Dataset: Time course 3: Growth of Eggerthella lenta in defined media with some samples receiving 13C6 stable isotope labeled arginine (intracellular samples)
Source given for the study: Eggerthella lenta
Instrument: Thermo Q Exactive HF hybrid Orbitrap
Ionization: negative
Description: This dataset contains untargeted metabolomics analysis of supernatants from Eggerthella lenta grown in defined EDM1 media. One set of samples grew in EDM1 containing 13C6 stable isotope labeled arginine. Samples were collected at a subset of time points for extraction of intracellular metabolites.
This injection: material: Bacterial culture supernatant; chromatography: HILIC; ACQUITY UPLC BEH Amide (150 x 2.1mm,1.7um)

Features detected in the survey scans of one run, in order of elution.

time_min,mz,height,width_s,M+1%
4.13,100.9610,2.3e4,29,-
4.15,78.9189,2.2e5,4,-
4.15,102.0561,1.1e5,2,-
4.16,320.0739,4.4e4,7,-
4.16,257.0782,2.2e4,8,-
4.16,277.1845,2.0e4,17,-
4.16,122.0248,1.5e4,30,-
4.18,187.8151,3.1e4,8,-
4.18,303.0836,2.9e4,7,-
4.19,208.7865,1.4e5,9,-
4.19,241.7581,1.4e5,8,-
4.19,208.0576,5.1e4,6,-
4.19,343.8167,2.5e4,7,-
4.19,251.7872,2.3e4,8,-
4.19,224.8492,2.2e4,8,-
4.19,257.7339,2.2e4,8,-
4.19,259.0549,2.2e4,6,-
4.19,245.7524,2.0e4,7,-
4.19,181.0387,1.9e4,5,-
4.19,297.9537,1.6e4,3,-
4.19,307.8400,1.5e4,8,-
4.19,305.8424,1.4e4,6,-
4.20,204.7915,1.9e5,10,-
4.20,250.7390,1.4e5,7,-
4.20,303.7667,1.2e5,8,-
4.20,345.7193,8.5e4,7,-
4.20,243.7554,8.4e4,8,-
4.20,285.7079,7.6e4,7,-
4.20,239.7606,7.3e4,8,-
4.20,229.8152,3.8e4,8,-
4.20,343.7217,3.7e4,7,-
4.20,283.7101,3.1e4,5,-
4.20,290.9925,2.9e4,5,-
4.20,311.7985,2.8e4,7,-
4.20,294.6887,2.7e4,5,-
4.20,226.9863,2.6e4,4,-
4.20,331.6554,2.4e4,5,-
4.20,213.0495,2.4e4,6,-
4.20,224.9882,2.3e4,5,-
4.20,268.7772,2.1e4,8,-
4.20,234.8090,2.0e4,8,-
4.20,244.9867,1.9e4,5,-
4.20,210.7838,1.9e4,11,-
4.20,254.7343,1.9e4,6,-
4.20,191.9284,1.8e4,6,-
4.20,265.7928,1.5e4,7,-
4.20,212.8367,1.5e4,9,-
4.20,341.8190,1.5e4,8,-
4.22,359.7834,2.4e4,10,-
4.22,289.7029,2.2e4,6,-
4.22,226.8474,2.1e4,8,-
4.23,252.7368,1.0e5,7,-
4.23,248.7411,7.5e4,7,-
4.23,287.7054,6.7e4,7,-
4.23,347.7169,5.7e4,7,-
4.23,165.8947,3.9e4,10,-
4.23,296.6867,2.6e4,5,-
4.23,216.8182,2.5e4,9,-
4.23,259.7316,1.9e4,7,-
4.23,305.7640,1.9e4,7,-
4.23,349.7145,1.5e4,5,-
4.24,277.7581,2.2e5,7,-
4.24,224.7630,2.1e5,8,-
4.24,111.0200,2.0e5,10,-
4.24,235.8056,2.0e5,8,-
4.24,299.7719,1.7e5,9,12
4.24,220.7669,1.2e5,8,-
4.24,275.7601,1.2e5,7,-
4.24,270.9462,1.0e5,7,-
4.24,279.7560,1.0e5,7,-
4.24,272.9441,1.0e5,7,-
4.24,226.7612,4.6e4,8,-
4.24,178.0546,3.3e4,9,-
4.24,243.8374,2.9e4,8,-
4.24,236.0050,2.7e4,14,-
4.24,185.8176,2.4e4,8,-
4.24,142.9986,2.2e4,17,-
4.24,309.8008,2.1e4,9,-
4.24,302.7692,1.9e4,8,-
4.24,190.8790,1.8e4,11,-
4.24,213.7841,1.8e4,5,-
4.24,262.8274,1.8e4,8,-
4.24,256.8344,1.7e4,8,-
4.24,162.9400,1.6e4,52,-
4.24,249.7894,1.6e4,9,-
4.24,124.9243,1.5e4,6,-
4.24,229.8457,1.5e4,11,-
4.24,257.8321,1.5e4,8,-
4.24,214.8346,1.4e4,6,-
4.25,176.8174,1.8e5,13,-
4.25,305.0129,1.0e5,19,-
4.25,226.9966,9.6e4,17,-
4.25,173.0092,3.3e4,11,-
4.25,228.9936,3.2e4,16,-
4.25,182.8106,2.9e4,12,-
4.25,241.8394,2.4e4,9,-
4.25,361.7810,2.4e4,10,-
4.25,237.0254,1.9e4,9,-
4.25,328.7887,1.8e4,8,-
4.26,180.8130,1.3e5,13,-
4.26,212.1294,1.7e4,14,-
4.26,190.9750,1.6e4,9,-
4.26,185.9475,1.5e4,7,-
4.29,255.0190,2.2e4,12,-
4.33,108.9356,2.0e4,32,-
4.34,329.1909,1.8e4,26,-
4.34,127.0149,1.7e4,10,-
4.35,103.0226,2.7e4,9,-
4.35,185.8959,2.1e4,25,-
4.35,214.9375,1.7e4,89,-
4.35,231.9368,1.4e4,8,-
4.37,183.8981,3.1e4,27,-
4.37,263.8454,2.4e4,24,-
4.38,102.9845,2.8e4,11,-
4.38,146.9416,1.7e4,8,-
4.40,143.8651,9.3e4,20,-
4.40,230.8736,2.1e4,22,-
4.40,365.8492,2.0e4,7,-
4.40,260.9340,1.7e4,21,-
4.42,192.8997,1.7e5,28,-
4.42,202.9287,1.3e5,31,-
4.42,219.9187,1.2e5,27,-
4.42,185.9263,9.0e4,26,-
4.42,227.8687,8.9e4,26,-
4.42,229.8657,6.7e4,22,-
4.42,103.0233,3.7e4,7,-
4.42,158.9387,3.6e4,24,-
4.42,228.8765,3.2e4,20,-
4.42,113.0082,3.0e4,11,-
4.42,159.8868,2.9e4,41,-
4.42,187.9098,2.5e4,9,-
4.42,258.8192,2.0e4,28,-
4.42,297.9084,2.0e4,41,-
4.42,287.8800,1.9e4,22,-
4.42,155.8742,1.9e4,32,-
4.42,254.8878,1.8e4,25,-
4.42,146.9721,1.7e4,14,-
4.42,277.8772,1.5e4,26,-
4.42,286.9101,1.5e4,24,-
4.42,231.8628,1.4e4,17,-
4.43,125.9809,3.2e4,29,-
4.43,265.8425,2.4e4,25,-
4.43,270.9162,2.1e4,28,-
4.43,284.9150,2.0e4,25,-
4.43,161.8846,1.7e4,19,-
4.43,195.0511,1.7e4,20,-
4.44,148.9098,2.7e4,25,-
4.48,112.9633,3.1e4,6,-
4.49,147.0107,3.0e4,25,-
4.50,115.9207,1.7e5,5,-
4.50,282.9146,6.1e4,23,-
4.50,113.0088,2.2e4,5,-
4.53,186.8977,6.7e4,34,-
4.54,195.9061,8.1e4,30,-
4.54,112.9875,3.5e4,25,-
4.54,191.9285,2.8e4,47,-
4.54,190.9787,2.6e4,13,-
4.54,214.9398,2.5e4,16,-
4.54,188.8948,2.3e4,31,-
4.54,221.9191,1.9e4,20,-
4.54,341.8362,1.5e4,26,-
4.54,287.9060,1.4e4,13,-
4.54,354.0318,1.4e4,67,-
4.55,115.9207,1.6e5,39,-
4.55,247.9262,2.8e4,23,-
4.57,103.0054,3.6e4,5,-
4.57,124.8912,2.0e4,40,-
4.57,142.8759,1.7e4,29,-
4.57,190.9393,1.6e4,8,-
4.57,170.9912,1.5e4,26,-
4.57,189.8660,1.4e4,14,-
4.58,102.9491,2.0e5,8,-
4.58,144.9433,8.4e4,92,-
4.58,170.8842,6.4e4,33,-
4.58,187.9813,5.1e4,28,-
4.58,194.8965,4.8e4,23,-
4.58,255.8955,4.7e4,22,-
4.58,292.8965,4.3e4,21,-
4.58,190.8798,2.5e4,24,-
4.58,143.9914,2.3e4,27,-
4.58,212.0186,2.2e4,46,-
4.58,204.9287,1.9e4,18,-
4.58,171.0664,1.7e4,11,-
4.59,212.8848,1.3e5,32,-
4.59,103.0229,2.6e4,16,-
4.60,168.8871,1.8e5,31,-
4.60,122.8941,6.1e4,69,-
4.60,324.8619,1.7e4,28,-
4.62,61.9977,3.3e4,8,-
4.62,113.0086,2.2e4,8,-
4.62,146.9723,1.5e4,12,-
4.64,224.9089,1.4e5,87,-
4.64,243.9317,9.4e4,37,-
4.64,240.9023,8.3e4,40,-
4.64,265.8774,5.6e4,31,-
4.64,235.0825,5.3e4,5,-
4.64,215.8808,5.3e4,47,-
4.64,270.0735,4.2e4,6,-
4.64,261.9480,4.1e4,37,-
4.64,278.9381,3.3e4,37,-
4.64,288.8852,2.7e4,40,31
4.64,322.8649,2.2e4,33,-
4.64,194.0823,2.0e4,24,-
4.64,242.8995,2.0e4,19,-
4.64,216.8834,2.0e4,21,-
4.64,298.0782,1.8e4,4,-
4.64,201.9320,1.6e4,28,-
4.64,352.8537,1.5e4,31,-
4.65,348.8592,3.6e4,31,-
4.65,92.9291,3.1e4,48,-
4.65,103.0071,2.7e4,6,-
4.65,146.9057,1.8e4,77,-
4.66,140.9861,5.8e4,8,-
4.66,286.8882,4.8e4,37,-
4.66,225.0188,2.7e4,36,-
4.66,214.9365,2.0e4,22,-
4.66,180.9190,1.9e4,55,-
4.66,150.9163,1.7e4,19,-
4.69,100.9535,1.8e4,56,-
4.70,145.0143,9.2e4,18,-
4.70,189.8541,1.7e4,11,-
4.73,222.0775,2.8e4,7,-
4.74,140.9861,5.5e4,7,-
4.74,276.0166,1.5e4,39,-
4.75,187.9067,1.8e4,18,-
4.76,191.9324,5.7e4,64,-
4.78,84.0455,2.5e4,34,-
4.78,301.9429,2.5e4,19,-
4.78,190.9184,1.5e4,22,-
4.79,111.0200,2.2e5,82,-
4.79,357.0555,2.1e5,5,13
4.79,118.0510,1.7e5,87,-
4.79,159.0775,1.7e5,6,6
4.79,347.0735,1.5e5,4,11
4.79,85.9997,1.5e5,55,-
4.79,145.9418,1.1e5,79,-
4.79,327.0240,3.6e4,4,-
4.79,406.0929,3.0e4,6,-
4.79,328.0791,2.8e4,5,-
4.79,342.9872,2.7e4,5,-
4.79,293.9390,2.4e4,28,-
4.79,190.9767,2.4e4,31,-
4.79,212.1321,2.3e4,22,-
4.79,110.0248,2.0e4,6,-
4.79,76.5151,1.9e4,5,-
4.79,435.8737,1.9e4,35,-
4.79,151.0401,1.6e4,14,-
4.79,76.5163,1.5e4,4,-
4.80,126.0561,3.5e4,16,-
4.80,222.0727,2.3e4,5,-
4.80,311.0500,1.6e4,3,-
4.83,184.8899,1.5e4,88,-
4.84,103.0232,2.0e4,10,-
4.84,146.9709,1.9e4,20,-
4.84,160.0438,1.6e4,14,-
4.85,312.0953,6.7e4,5,-
4.85,291.9437,5.1e4,27,-
4.85,329.0853,2.7e4,4,-
4.85,247.0008,1.8e4,40,-
4.85,102.9848,1.6e4,21,-
4.86,334.9408,3.1e4,18,-
4.86,288.9462,2.0e4,25,-
4.86,124.9839,2.0e4,11,-
4.89,298.9010,6.4e4,37,-
4.89,91.0201,5.4e4,9,-
4.89,134.0143,1.5e4,74,-
4.90,246.0885,4.0e4,5,-
4.90,113.0086,2.1e4,11,-
4.90,380.9257,1.6e4,21,-
4.92,61.9976,4.3e4,9,-
4.92,325.9239,3.1e4,33,-
4.94,118.0510,1.9e5,14,-
4.94,296.9043,1.7e5,36,-
4.94,323.9233,1.5e5,29,-
4.94,130.0510,1.3e5,118,-
4.94,336.8590,8.0e4,71,-
4.94,191.9796,6.6e4,7,-
4.94,306.9330,6.4e4,22,-
4.94,140.9861,5.4e4,11,-
4.94,405.9474,5.2e4,23,-
4.94,388.9575,5.0e4,16,-
4.94,378.9285,3.6e4,28,-
4.94,147.9896,2.9e4,6,-
4.94,190.8885,2.6e4,58,-
4.94,101.9519,2.3e4,34,-
4.94,253.9162,2.0e4,22,-
4.94,190.9177,1.5e4,5,-
4.94,327.9193,1.4e4,31,-
4.94,360.9625,1.4e4,23,-
4.95,251.9192,4.9e4,37,-
4.95,188.8877,1.8e4,37,-
4.95,407.9476,1.8e4,21,-
4.95,146.9727,1.5e4,8,-
4.95,206.0302,1.5e4,31,-
4.96,189.9317,2.0e5,78,-
4.96,204.0514,4.7e4,7,-
4.96,212.0199,2.3e4,14,-
4.96,190.8818,2.2e4,14,-
4.96,187.8888,1.8e4,55,-
4.96,192.9328,1.7e4,43,-
4.98,287.9477,1.7e4,16,-
4.99,90.9880,5.0e4,16,-
4.99,112.9642,2.6e4,14,-
4.99,230.0106,1.9e4,36,-
5.00,145.0255,1.2e5,4,-
5.00,140.9861,5.4e4,3,-
5.00,437.8738,1.5e4,13,-
5.00,135.9451,1.4e4,69,-
5.00,270.9429,1.4e4,29,-
5.04,181.0256,2.1e4,4,-
5.06,75.0088,1.5e5,4,-
5.06,267.8746,1.4e4,8,-
5.10,89.0245,1.9e5,31,-
5.10,130.0510,1.7e5,10,-
5.10,295.0308,1.5e5,7,8
5.10,102.0197,1.1e5,80,-
5.10,129.0194,7.4e4,21,-
5.10,248.9338,5.5e4,6,-
5.10,255.8956,5.5e4,6,-
5.10,140.9861,5.2e4,6,-
5.10,282.9143,4.8e4,6,-
5.10,176.9493,3.6e4,6,-
5.10,183.9105,3.6e4,5,-
5.10,364.9387,2.8e4,5,-
5.10,265.9243,2.2e4,5,-
5.10,190.9763,2.2e4,22,-
5.10,228.8764,2.1e4,4,-
5.10,187.9065,2.1e4,14,-
5.10,156.8916,2.1e4,5,-
5.10,257.8928,2.0e4,4,-
5.10,337.9197,2.0e4,5,-
5.10,158.8887,2.0e4,3,-
5.10,214.9368,1.8e4,37,-
5.10,166.9204,1.8e4,4,-
5.10,277.0202,1.7e4,4,-
5.10,193.9395,1.6e4,4,-
5.10,238.9053,1.5e4,5,-
5.11,85.9997,1.1e5,10,-
5.11,271.8823,8.1e4,56,-
5.11,213.8836,6.2e4,86,-
5.11,279.9141,5.9e4,49,-
5.11,103.9203,3.3e4,38,-
5.11,100.0227,2.6e4,47,-
5.11,187.9093,2.5e4,22,-
5.11,347.9485,2.2e4,7,-
5.11,212.0167,2.2e4,11,-
5.11,354.0504,2.0e4,20,-
5.11,210.9297,1.7e4,5,-
5.13,269.8854,1.3e5,56,-
5.13,273.8794,2.1e4,30,-
5.13,214.8220,1.6e4,50,-
5.14,112.0517,1.7e4,81,-
5.14,214.9397,1.5e4,6,-
5.16,130.0509,1.4e5,4,-
5.16,251.0788,2.0e4,3,-
5.16,189.8660,1.8e4,6,-
5.18,87.0088,9.9e4,15,-
5.18,91.0204,5.0e4,8,-
5.18,61.9976,4.2e4,7,-
5.18,90.9886,4.0e4,13,-
5.18,61.9798,3.2e4,17,-
5.18,113.0086,2.3e4,7,-
5.18,172.9914,2.0e4,4,-
5.18,146.9711,1.9e4,9,-
5.18,212.1342,1.7e4,6,-
5.18,112.9646,1.7e4,8,-
5.19,140.9861,5.6e4,8,-
5.19,188.0929,2.0e4,6,-
5.19,155.8971,1.8e4,82,-
5.20,281.9112,1.9e4,39,-
5.20,214.8245,1.6e4,19,-
5.20,146.9070,1.5e4,15,-
5.21,130.0510,1.6e5,7,-
5.21,219.0147,2.2e4,18,-
5.21,187.8506,1.4e4,13,-
5.23,191.0198,2.8e4,28,-
5.23,173.1045,2.8e4,51,-
5.23,306.0163,2.6e4,26,-
5.23,212.0200,2.1e4,9,-
5.25,119.0350,1.3e5,8,-
5.25,144.0125,2.9e4,48,-
5.25,290.9453,2.5e4,41,-
5.25,179.9028,1.5e4,52,-
5.26,99.0088,8.7e4,28,-
5.26,237.0253,3.7e4,22,-
5.26,141.0306,3.4e4,48,-
5.26,91.0070,2.1e4,8,-
5.26,158.0459,1.6e4,8,-
5.26,143.0543,1.5e4,95,-
5.28,118.0510,2.0e5,21,-
5.28,102.0197,1.1e5,14,-
5.28,242.0156,1.1e5,39,-
5.28,85.9997,9.8e4,39,-
5.28,236.0049,9.8e4,26,-
5.28,173.0092,9.3e4,25,-
5.28,129.0194,7.9e4,31,-
5.28,224.0049,6.2e4,39,-
5.28,112.9875,4.3e4,23,-
5.28,71.0139,2.3e4,17,-
5.28,353.8490,1.6e4,29,-
